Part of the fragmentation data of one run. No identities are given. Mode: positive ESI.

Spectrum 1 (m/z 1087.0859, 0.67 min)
151.0639:53
166.0864:186
227.1108:53
365.1899:48
460.2544:52
477.1674:52
512.1983:50
599.2394:42
662.2534:53
875.3163:55
922.0082:1000
923.0189:329
924.0153:65

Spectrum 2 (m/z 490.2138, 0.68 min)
120.0802:148
145.0945:133
147.0812:100
169.0965:128
171.0760:247
189.0880:448
203.1035:1000
204.1056:204
217.0828:768
217.1223:133
218.0896:126
219.0810:116
226.1084:98
230.1119:94
238.1158:158
242.1120:215
244.1631:121
261.1436:115
274.1355:194
288.1242:116
296.1251:111
354.1697:111

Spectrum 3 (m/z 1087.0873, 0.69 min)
120.0823:121
166.0856:118
343.1949:50
922.0069:1000
923.0173:204

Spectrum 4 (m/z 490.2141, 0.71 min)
72.9621:56
110.0719:70
141.1016:98
145.0662:70
145.0980:66
159.0786:57
169.1291:75
171.0771:129
172.0792:57
187.1086:72
189.0873:286
197.0900:63
200.1353:52
203.1034:1000
204.1068:107
205.1069:64
217.0830:399
218.0866:72
245.1102:78
270.1111:70
274.1410:152
288.1206:85

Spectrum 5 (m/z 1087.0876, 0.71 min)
120.0845:47
147.1149:49
166.0859:193
316.1393:56
366.2037:47
368.1502:45
691.6193:43
747.6995:49
921.5149:51
922.0090:1000
923.0129:286
923.1313:44
924.0331:90

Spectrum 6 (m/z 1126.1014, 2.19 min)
80.8713:65
101.9283:76
144.0854:55
188.0716:454
189.0748:56
203.0534:115
204.0522:63
205.0964:1000
206.1026:163
208.0786:64
227.0781:73
229.1167:75
236.1172:55
253.1121:56
385.1322:60
635.2880:73
636.2103:71
657.3419:64
922.0037:335
923.0211:122
943.9830:169
1008.4978:72

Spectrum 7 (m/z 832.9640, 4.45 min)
229.1523:131
235.1069:134
244.1285:408
245.1116:1000
246.1155:362
246.1675:131
274.0853:166
361.2560:127
373.1795:155
444.2440:136
525.1630:127
583.3202:129
644.8580:148
674.2679:118
711.0286:150
739.4265:136
740.4437:124
820.4882:141
827.4247:627
828.4303:286
829.4385:134
829.5503:129

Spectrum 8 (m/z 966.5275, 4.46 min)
197.1624:83
213.0891:65
214.1234:117
312.1471:65
323.1833:88
360.1915:1000
361.1936:137
362.2018:72
404.1850:65
450.1180:67
469.2194:79
508.2730:296
538.2864:87
549.2913:66
579.3511:66
607.3480:118
608.3426:88
651.2849:77
707.0162:67
724.5240:72
796.3546:72
957.8129:71

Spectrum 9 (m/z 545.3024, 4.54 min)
116.0711:107
136.0773:202
155.0838:171
173.1288:595
185.1676:106
197.1293:152
201.1219:707
217.1331:186
229.1536:909
255.1715:134
261.1265:112
263.1385:145
286.1754:244
296.1947:109
300.1906:436
301.1941:147
360.1889:201
383.2294:1000
384.2373:128
435.2576:119
470.2284:114
531.2996:118

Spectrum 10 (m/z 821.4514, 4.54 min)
86.0983:123
130.9507:141
140.0646:135
230.1152:121
231.1675:133
245.1134:148
300.0897:123
344.1770:272
360.1924:1000
361.1949:268
408.2259:129
447.2008:119
459.2486:160
581.3300:119
586.2917:133
653.2916:139
700.4099:125
702.6476:123
707.8862:216
708.3979:139
730.2137:125
772.2894:119

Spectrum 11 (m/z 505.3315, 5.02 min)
130.9977:170
136.0795:121
147.0787:121
178.0438:117
191.0201:144
193.9961:125
213.2692:144
241.0143:142
251.1769:119
256.0172:150
272.9753:132
283.1218:125
309.9806:123
312.1087:134
321.1960:138
323.2322:126
345.9606:144
350.2146:130
413.2800:117
417.1809:117
465.1464:132
505.3346:1000

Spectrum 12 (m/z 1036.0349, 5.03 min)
115.0352:139
188.0970:201
207.1047:213
260.1625:180
370.1516:201
370.2855:172
455.9064:175
461.2788:151
496.2043:133
527.0008:166
560.6480:130
563.8533:201
649.2324:148
793.0433:163
794.0233:177
815.5087:139
862.6242:154
869.9613:151
893.2697:186
921.5814:180
932.3121:157
943.9927:1000

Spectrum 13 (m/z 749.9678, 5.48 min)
111.8988:49
115.0349:51
119.9279:51
213.1272:51
245.1774:57
266.1521:1000
267.1566:250
270.9791:51
394.2231:51
432.0587:49
506.7998:55
507.2946:81
508.3111:62
509.3111:348
510.3197:78
510.8669:57
511.3433:51
642.2418:55
673.0284:57
693.3673:50
703.0059:55
707.7576:50

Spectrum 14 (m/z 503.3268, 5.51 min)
172.0737:60
173.1497:43
197.1042:47
242.1551:84
244.1708:1000
245.1727:238
245.9714:46
260.1646:707
261.1690:97
323.2196:41
349.0255:44
370.2132:41
385.2259:48
389.0434:41
409.4984:40

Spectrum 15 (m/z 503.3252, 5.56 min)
169.0256:47
181.0965:50
183.1461:49
198.9697:52
211.0828:62
241.9996:48
242.1527:55
244.1702:1000
245.1726:261
246.2048:59
257.9546:53
260.1637:408
261.1670:110
277.0365:53
285.1552:50
303.0965:46
308.9294:47
323.0403:74
326.1024:50
326.9825:46
339.2176:45
359.2863:51

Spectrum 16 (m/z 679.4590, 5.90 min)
86.1019:96
101.0571:103
124.0865:90
131.0006:117
151.0054:90
187.9881:101
239.1632:100
284.9978:95
327.9579:96
343.1490:91
361.0259:105
380.9575:130
400.9786:110
518.4521:93
526.4947:103
564.0141:98
572.6725:113
577.9794:95
583.3685:122
591.0083:106
672.9582:91
679.4582:1000

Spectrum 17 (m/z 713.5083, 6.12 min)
282.2786:185
299.3050:1000
300.3084:156
437.1986:44

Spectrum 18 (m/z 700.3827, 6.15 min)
179.0399:55
194.9886:63
230.1377:49
236.2667:48
240.1787:43
260.1561:59
264.2150:54
269.0972:44
271.1097:44
271.7647:48
284.1996:154
286.1791:1000
287.1847:261
288.1960:83
288.2386:46
342.8985:43
437.1915:230
438.1943:101
454.9816:50
459.1593:44
506.9246:44
697.4555:43

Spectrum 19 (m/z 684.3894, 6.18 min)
131.0074:108
151.0127:197
270.0502:127
270.1852:1000
271.1951:197
272.1515:197
272.1976:174
299.3047:114
309.9035:127
397.2215:124
437.1925:371
438.2003:176
439.1903:118
463.1635:108
487.3918:124
487.8571:124
490.9971:120
523.0679:114
532.2206:120
565.1379:172
596.2291:110
611.0078:110

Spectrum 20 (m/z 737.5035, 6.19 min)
86.0964:115
92.9894:110
149.0148:120
177.1379:117
215.7647:115
274.1295:131
306.2772:259
307.2761:130
307.8878:146
323.3050:987
324.3087:315
325.3152:112
328.9990:113
336.0568:120
437.1950:1000
437.2646:142
438.1989:349
439.1988:164
443.2253:119
502.1426:122
512.7869:120
737.5046:784

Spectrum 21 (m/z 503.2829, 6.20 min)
119.0800:130
136.0842:123
143.0303:121
191.0119:110
198.1073:114
212.0922:146
223.0520:119
225.0516:123
244.1601:114
309.1762:117
312.9452:130
317.0661:150
318.1006:128
318.9059:108
338.2226:108
344.9705:123
357.8375:126
383.0089:126
394.0072:148
430.4071:132
457.2851:347
503.2777:1000

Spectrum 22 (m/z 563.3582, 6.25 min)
125.1672:63
133.0609:68
135.0542:64
170.8345:64
175.0302:71
181.0967:75
227.1230:72
229.1106:68
236.2576:63
283.0212:63
284.1953:113
292.1663:887
293.1689:154
294.1274:73
294.1821:1000
294.2271:93
295.1857:250
297.1901:63
310.1927:87
323.1908:64
376.2038:72
447.0029:64

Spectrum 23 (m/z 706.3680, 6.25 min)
131.0029:67
161.9552:61
282.2659:65
285.1790:78
294.1820:66
307.0790:65
336.9429:49
351.1975:64
382.1862:63
387.0069:50
407.1803:56
435.9221:60
437.1937:1000
437.3410:54
438.1938:171
438.3119:53
439.1924:147
500.0333:53
557.9684:49
576.5941:62
601.2784:51
649.7595:85

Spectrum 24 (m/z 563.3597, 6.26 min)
203.1020:40
272.2021:53
278.8762:42
284.2000:61
292.1662:292
293.1700:93
294.1445:42
294.1825:1000
295.1868:110
305.1523:42
307.0129:40
312.1923:55
357.1459:44
401.2294:43
416.1505:42
504.9306:43

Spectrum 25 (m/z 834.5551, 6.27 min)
288.1977:67
292.1676:381
293.1746:77
294.1827:1000
295.1854:229
310.1751:81
312.1950:78
563.3649:95
565.3734:119

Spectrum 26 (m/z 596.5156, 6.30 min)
131.0029:114
132.9876:79
150.8906:79
249.1584:98
256.0809:80
256.2432:94
263.7823:83
270.1865:459
271.1032:82
271.1891:290
272.2016:1000
273.2056:533
273.2336:135
304.1980:82
308.3035:92
325.3222:437
326.3259:129
333.1913:80
340.1506:93
369.9796:79
390.8567:89
537.0056:94

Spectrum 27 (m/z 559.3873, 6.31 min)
73.9434:68
84.0829:51
257.0202:57
270.1850:505
271.2189:52
272.1516:53
272.2009:1000
273.2046:191
274.2128:54
284.2020:150
285.2040:56
286.2004:55
288.1957:917
289.2002:142
292.1852:56
307.2323:59
347.1634:59
390.1024:56
399.1892:52
405.9700:58
418.9979:56
469.7798:53

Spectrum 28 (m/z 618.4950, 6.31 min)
130.9983:125
151.0029:131
162.0058:118
171.1350:149
225.9829:174
233.9897:133
239.0863:137
259.0799:131
289.1979:118
292.1675:288
294.1815:346
294.2101:185
299.3564:139
303.0202:145
312.1921:125
345.2845:222
347.3029:1000
348.3049:556
349.3086:151
375.9609:114
446.1501:137
464.1823:125

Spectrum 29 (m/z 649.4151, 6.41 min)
185.1100:169
208.1731:138
238.9356:138
258.2773:148
272.1975:172
281.1481:155
313.1948:148
324.3210:150
325.3221:1000
326.3240:203
335.0262:157
339.0406:167
349.3149:148
354.2289:222
377.0138:153
415.1127:143
424.0342:174
499.1667:148
503.0114:146
544.5034:203
581.9814:162
649.4134:733

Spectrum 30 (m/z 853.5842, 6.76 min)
168.9740:72
171.1386:75
175.1301:114
215.1458:99
233.1846:180
275.8036:86
315.1186:86
402.0698:116
421.3368:69
477.2241:85
491.1689:74
499.2866:88
503.2031:114
507.2424:80
512.1702:89
521.2619:80
523.9203:81
714.3723:69
759.1252:72
807.9898:133
850.6169:86
853.5843:1000

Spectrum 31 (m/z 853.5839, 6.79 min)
99.0784:141
163.1438:146
188.9869:109
199.1831:128
249.7518:128
277.1294:162
288.0733:146
292.2156:121
318.1643:128
356.9129:125
453.1897:162
480.1425:121
580.2322:172
592.2361:132
599.1889:146
689.2061:118
718.3842:114
731.1157:118
759.0650:114
771.0626:121
834.8439:116
853.5844:1000

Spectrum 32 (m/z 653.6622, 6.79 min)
95.0829:56
133.0907:75
150.1978:55
177.0532:52
198.1492:50
263.1594:49
301.1268:53
308.2924:52
310.3089:275
312.3166:57
325.3218:86
327.3366:1000
327.4023:57
328.3378:201
347.6895:68
370.3964:70
426.1819:52
428.7918:73
453.2447:64
454.2667:52
482.1396:49
537.2312:55

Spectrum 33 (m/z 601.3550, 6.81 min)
157.1293:120
166.1717:89
169.0495:187
170.0455:89
210.9617:87
211.1300:358
212.1315:127
239.9661:104
267.1501:172
270.9264:84
307.0963:109
328.3393:154
336.9427:97
357.1886:271
357.2434:104
358.1744:95
417.1565:97
455.3044:129
503.0381:89
505.0688:90
531.3083:87
601.3538:1000

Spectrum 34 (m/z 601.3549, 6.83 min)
127.0400:38
154.1334:48
171.1411:36
187.0525:42
211.1301:171
226.1172:36
227.1557:37
228.1695:38
267.1580:55
268.1619:35
268.1912:40
354.8051:36
357.1880:183
358.1924:62
388.9996:42
393.1825:46
412.8515:36
455.3019:65
466.1113:38
476.3080:38
538.5540:44
601.3571:1000

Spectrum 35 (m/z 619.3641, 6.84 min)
66.0270:140
184.9503:111
272.0005:111
291.1618:111
302.3559:111
327.3329:135
328.3428:106
341.1776:117
349.3160:109
357.2357:126
360.0969:111
405.1207:117
418.1801:109
431.0750:113
475.1806:113
515.3188:197
535.9138:133
573.3525:160
575.3531:120
592.2309:113
616.4591:115
619.3641:1000

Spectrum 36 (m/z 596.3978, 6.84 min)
98.0599:180
118.0844:127
165.0332:146
171.1360:117
222.8885:156
227.1641:1000
228.1699:185
245.1737:120
327.3284:158
341.2768:117
350.0619:120
352.3418:132
371.1119:132
372.9908:125
378.9228:163
415.3175:144
417.1400:144
455.3163:120
470.2362:134
478.2623:132
512.9935:132
558.1697:117

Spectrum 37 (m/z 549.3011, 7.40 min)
101.0629:123
104.9923:300
146.1110:96
149.0210:96
183.0976:70
216.1059:85
233.1146:201
234.1020:66
235.0854:92
235.1129:98
274.1192:87
275.1108:115
301.1507:92
312.0627:66
319.2286:82
379.1717:1000
379.2404:87
380.1730:376
381.0035:93
546.2577:68
547.4431:98
549.2990:117

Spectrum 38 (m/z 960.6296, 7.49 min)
455.2979:1000
456.3002:385
457.3045:73
527.3193:386
528.3224:177

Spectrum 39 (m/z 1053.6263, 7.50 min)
222.9747:85
315.1926:72
319.2324:64
455.2808:77
455.3462:69
456.3044:59
515.2565:62
543.2795:69
544.3112:115
549.2993:1000
549.4081:73
550.3030:531
550.3917:73
551.2641:72
551.3090:167
552.3054:105
553.2776:67
561.2834:64
565.2979:68
645.3227:63
677.2809:85
910.5885:56

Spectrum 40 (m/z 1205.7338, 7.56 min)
165.1329:63
189.1454:60
293.1231:55
302.1487:67
379.2442:53
387.3045:74
447.4231:53
477.3283:61
527.3171:577
528.2656:65
528.3228:136
529.3357:84
530.3969:57
586.1658:70
681.4468:57
701.4077:1000
701.4950:67
701.5536:55
702.2515:57
702.4103:375
703.4178:143
915.2255:57

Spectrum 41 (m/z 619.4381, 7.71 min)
140.9103:108
164.9184:125
171.0997:87
176.0680:85
181.0967:87
191.1795:87
216.9662:87
247.1574:81
306.8669:104
312.8502:96
316.9776:92
350.2631:87
358.8535:96
360.6633:125
441.0797:114
460.9459:106
464.9236:85
476.2043:110
500.3267:104
573.3671:85
581.3535:79
619.4352:1000

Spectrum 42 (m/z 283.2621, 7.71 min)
61.9237:74
95.0926:98
97.0860:110
117.0628:92
127.0245:94
130.0626:212
139.1086:76
146.0598:159
150.0444:75
159.0673:123
160.0735:71
172.0762:80
175.0614:426
179.0666:69
180.8985:72
185.0836:97
186.0553:1000
187.9226:84
200.0714:225
216.1208:98
217.1009:78
244.1383:76

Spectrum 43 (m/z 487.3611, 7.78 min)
83.0616:115
105.0709:102
164.9337:161
166.9747:65
241.9719:83
255.9727:83
256.1476:115
340.2275:129
343.1488:55
356.7814:83
359.0341:100
359.1924:83
377.1953:50
380.3251:67
397.9945:92
431.0877:63
457.3082:59
460.4935:104
483.7647:44
485.3269:46
487.3602:1000

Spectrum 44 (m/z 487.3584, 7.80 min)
82.9475:137
94.9472:94
123.1184:126
131.0097:98
153.1774:122
175.0380:105
186.1120:133
196.8734:94
277.1425:98
298.2464:87
299.1190:109
311.1822:118
312.2526:109
331.2273:118
346.2157:131
351.1638:91
360.1612:107
364.2130:115
427.2495:168
485.0422:126
485.3400:94
487.3595:1000

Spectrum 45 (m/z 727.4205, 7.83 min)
97.0958:102
131.0051:115
147.0642:109
175.0065:122
175.0354:87
181.1207:111
196.0142:97
211.1321:198
315.1021:151
339.1650:101
368.3677:87
382.2543:90
403.3664:95
435.3059:155
435.3535:111
503.2378:122
505.2430:89
557.3204:89
581.3650:104
686.4389:148
725.3970:92
727.4219:1000

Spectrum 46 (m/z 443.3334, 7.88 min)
91.0539:124
95.0516:136
95.0849:92
109.1008:124
119.0825:128
129.0574:122
129.1370:110
142.0667:104
155.0704:96
179.1491:118
189.1592:100
253.1808:186
254.1886:120
255.1833:118
270.2022:158
283.1919:92
292.9933:90
399.0345:126
399.2291:82
440.4163:90
441.2218:114
443.3314:1000

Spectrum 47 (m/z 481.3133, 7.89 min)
85.0262:115
133.0816:85
133.1000:68
136.1144:107
149.1303:124
177.1194:115
207.1964:135
211.1308:135
229.0354:66
237.1232:105
245.1053:90
257.1095:105
293.1652:346
294.1833:135
295.1785:139
339.1542:90
347.4081:141
351.1790:92
364.3309:70
437.2348:79
479.2155:92
481.3136:1000

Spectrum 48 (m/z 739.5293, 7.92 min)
62.9936:41
133.9889:41
153.1282:44
157.1418:51
184.1052:44
190.1501:41
199.0764:43
211.1316:116
300.2650:41
301.1475:48
314.1454:47
361.2826:41
381.0193:71
381.2614:1000
382.2625:318
387.7267:43
403.2585:45
478.2843:45
533.8636:49
603.2051:43

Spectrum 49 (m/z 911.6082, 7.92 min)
129.0534:66
179.1330:54
300.9957:73
362.7804:53
381.2654:123
389.2783:68
495.1907:54
497.9327:70
553.2356:53
553.3369:1000
554.3365:264
555.3446:285
557.6452:74
569.2473:55
577.5136:92
579.5381:56
579.6338:56
599.2034:53
609.2842:55
685.2871:61
823.5327:81
895.6656:66

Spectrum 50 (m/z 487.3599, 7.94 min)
77.9466:77
86.0963:92
95.0557:77
130.9996:99
132.1040:82
135.1188:92
141.9552:71
149.0064:82
177.1642:84
179.1063:77
189.9362:77
203.0961:70
226.1322:85
226.1532:61
233.1191:70
254.8257:82
290.7515:68
349.7830:85
390.3574:62
404.7047:74
438.2033:72
487.3607:1000

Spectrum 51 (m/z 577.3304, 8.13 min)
104.9905:74
135.0019:73
149.0147:104
203.8930:53
243.1297:62
251.0918:65
254.9781:65
261.1473:57
262.1380:51
291.2195:57
305.2388:50
346.0159:66
350.6983:88
360.4142:57
379.1697:1000
380.1710:307
407.1983:660
407.2805:60
408.2021:127
558.4470:56
574.4620:61
577.3279:219

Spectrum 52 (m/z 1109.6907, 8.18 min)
311.2560:82
379.1679:73
452.9276:80
502.3074:96
555.3539:105
556.3552:151
574.1719:89
576.3508:76
577.3298:1000
577.4000:149
577.7213:82
578.3376:532
579.3323:184
580.3427:87
593.3060:74
659.2647:89
666.3427:112
741.7541:78
755.2308:80
818.4750:74
833.2023:73
998.0391:92

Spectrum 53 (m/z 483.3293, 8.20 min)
121.1347:54
137.1181:85
181.1288:78
182.1227:68
197.0370:54
209.0259:65
211.1332:78
215.1400:71
226.0397:68
231.2610:61
238.2172:85
239.1631:85
267.1483:82
282.2425:89
295.1913:103
309.1971:74
371.1544:71
374.3669:61
409.2970:61
441.3052:72
463.3476:62
483.3285:1000

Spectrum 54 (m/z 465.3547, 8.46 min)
53.8955:154
62.0019:120
94.9201:100
101.0730:118
120.0781:85
143.0897:118
155.1273:87
184.0621:122
189.8488:85
207.1391:80
236.1874:100
268.9669:82
301.0545:85
311.1809:154
311.3051:103
328.3287:82
349.1367:82
353.2283:82
367.3498:149
391.3521:109
413.0782:93
465.3532:1000

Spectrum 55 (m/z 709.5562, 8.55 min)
161.8742:49
236.9485:48
256.3066:60
258.1303:55
265.8946:55
272.7552:55
279.9127:48
292.3163:50
318.7956:56
353.2654:520
354.2681:127
355.3371:52
355.9407:55
373.2366:51
379.2819:1000
380.2855:305
381.2964:53
384.1999:50
551.3293:50
592.4729:48
639.2317:51
664.4564:50

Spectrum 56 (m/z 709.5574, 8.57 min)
95.0887:79
132.8982:88
132.9921:91
245.2484:88
271.9384:115
281.8185:83
293.1804:81
296.3441:101
304.8431:100
352.7937:101
353.2666:419
354.2605:142
374.0092:78
379.2802:1000
379.4263:98
380.2824:289
382.2855:90
468.3159:78
481.0054:74
524.2435:103
537.4985:139
607.4016:74

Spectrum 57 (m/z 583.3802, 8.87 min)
86.0336:136
124.1174:114
169.0448:162
187.0554:112
221.1470:114
239.1635:200
240.1817:112
255.1528:114
267.1931:184
281.1714:108
283.2630:182
284.2777:108
298.2190:144
328.7682:132
385.2212:475
413.2482:281
437.3237:770
437.3734:116
438.3191:236
528.1194:116
552.1514:128
583.3792:1000

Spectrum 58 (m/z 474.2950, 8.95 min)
135.0011:77
151.1056:79
176.0205:82
179.1464:114
184.9045:87
188.0644:87
199.0625:107
218.0745:121
242.1112:94
253.0930:80
306.0870:89
307.1173:181
345.1920:82
363.2389:87
364.1639:79
379.9958:85
429.2476:82
457.3508:84
470.9180:82
471.3566:429
472.3324:104
474.2936:1000

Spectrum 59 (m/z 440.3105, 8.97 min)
125.1317:95
150.0883:73
169.0103:73
176.0628:81
177.0903:103
184.8829:83
185.8871:76
187.9963:54
191.1411:78
208.7818:98
222.8888:97
230.0776:54
233.0785:75
233.1574:98
269.1267:73
299.1984:86
316.1501:98
351.1530:51
401.1419:68
409.0639:87
438.4161:65
440.3097:1000

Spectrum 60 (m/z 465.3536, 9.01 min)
102.0888:104
123.1184:92
149.0525:82
153.1528:68
176.0653:61
184.9504:80
207.0560:58
239.1427:83
246.1832:100
295.0827:78
296.2072:75
299.0537:71
300.1651:117
318.2954:111
320.7117:66
353.2347:240
354.2314:80
373.8400:85
381.1862:70
449.8231:75
463.3389:61
465.3567:1000

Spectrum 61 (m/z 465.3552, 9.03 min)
120.0802:46
184.8914:49
210.0561:42
212.9152:46
221.1353:46
279.1594:63
291.7967:47
315.0976:38
328.8692:52
341.2515:52
353.2291:203
353.2645:52
376.3311:43
386.3033:60
426.3749:54
431.3479:44
435.3496:40
437.1931:39
444.4806:39
462.6889:40
463.3391:86
465.3552:1000

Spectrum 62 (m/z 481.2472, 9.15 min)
98.9834:112
101.0650:185
111.0801:185
162.0691:91
187.0570:116
223.0490:128
236.0499:116
253.1405:148
255.9378:110
282.2759:100
287.1765:107
294.2024:114
334.1826:89
421.2348:137
425.1814:164
440.2117:100
459.2445:98
478.2236:121
478.3236:100
479.3169:116
479.3641:103
481.2502:1000

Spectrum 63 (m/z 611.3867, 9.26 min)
87.0429:324
118.0845:101
148.0350:101
183.2135:127
200.1222:140
203.1269:127
229.1363:160
235.1619:117
261.1725:142
315.2281:107
319.2005:121
357.1958:129
399.2448:129
533.3173:105
563.3767:103
565.5303:111
573.9859:103
577.5061:107
588.3771:131
592.3862:125
609.4102:257
611.3842:1000

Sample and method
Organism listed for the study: Homo sapiens
MS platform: maXis
Preparation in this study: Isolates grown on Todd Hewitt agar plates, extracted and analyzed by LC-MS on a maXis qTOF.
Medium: Todd Hewitt agar
Material: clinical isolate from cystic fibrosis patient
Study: CF Strains Todd Hewitt Agar
Tags: Cystic fibrosis, bacterial isolates
